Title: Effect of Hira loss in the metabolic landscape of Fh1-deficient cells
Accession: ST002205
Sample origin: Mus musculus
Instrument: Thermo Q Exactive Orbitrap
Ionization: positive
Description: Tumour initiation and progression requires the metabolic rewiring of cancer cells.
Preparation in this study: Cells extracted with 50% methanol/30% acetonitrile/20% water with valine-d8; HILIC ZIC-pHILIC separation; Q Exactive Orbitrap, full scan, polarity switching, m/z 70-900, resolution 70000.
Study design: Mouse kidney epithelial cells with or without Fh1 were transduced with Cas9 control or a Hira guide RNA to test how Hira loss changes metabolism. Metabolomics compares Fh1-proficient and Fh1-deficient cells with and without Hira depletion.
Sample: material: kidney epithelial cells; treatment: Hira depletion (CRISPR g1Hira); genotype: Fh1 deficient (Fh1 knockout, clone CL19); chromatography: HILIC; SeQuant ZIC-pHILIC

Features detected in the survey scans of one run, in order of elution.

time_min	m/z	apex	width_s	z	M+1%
12.78	510.007	3.2e5	21	-	-
12.78	236.112	2.2e5	12	-	-
12.79	212.112	6.1e5	33	-	-
12.79	168.069	4.1e5	90	-	-
12.79	559.157	3.4e5	19	-	-
12.79	305.097	3.2e5	7	-	-
12.79	335.090	2.2e5	7	-	-
12.81	744.081	3.7e5	13	1	39
12.81	94.065	2.0e5	12	-	-
12.83	212.081	1.3e6	42	-	-
12.83	396.168	2.1e5	12	-	-
12.83	300.201	2.1e5	15	-	-
12.85	212.013	2.2e5	30	-	-
12.85	172.133	2.0e5	7	-	-
12.91	714.473	4.4e5	12	2	50
12.91	297.159	4.0e5	192	-	-
12.91	212.068	2.2e5	22	-	-
12.91	425.178	2.2e5	20	-	-
12.93	188.115	1.2e6	9	2	23
12.93	375.223	5.3e5	7	-	-
12.93	404.025	3.6e5	17	-	-
12.93	831.110	3.5e5	15	-	-
12.93	706.081	2.2e5	10	-	-
12.93	243.133	2.0e5	14	-	-
12.97	88.076	1.7e6	7	1	4
12.97	449.125	3.8e5	7	-	-
12.99	260.020	3.7e5	6	-	-
12.99	289.139	2.3e5	12	-	-
12.99	505.221	2.0e5	9	-	-
13.01	125.071	2.1e6	179	-	-
13.01	74.097	1.9e6	91	-	-
13.01	136.076	9.0e5	346	-	-
13.01	138.068	8.5e5	5	-	-
13.01	136.022	5.7e5	293	-	-
13.01	102.091	4.3e5	6	-	-
13.01	151.096	4.3e5	92	-	-
13.01	127.086	3.8e5	24	-	-
13.01	99.055	3.8e5	12	-	-
13.01	86.071	3.4e5	14	-	-
13.01	155.081	2.8e5	8	-	-
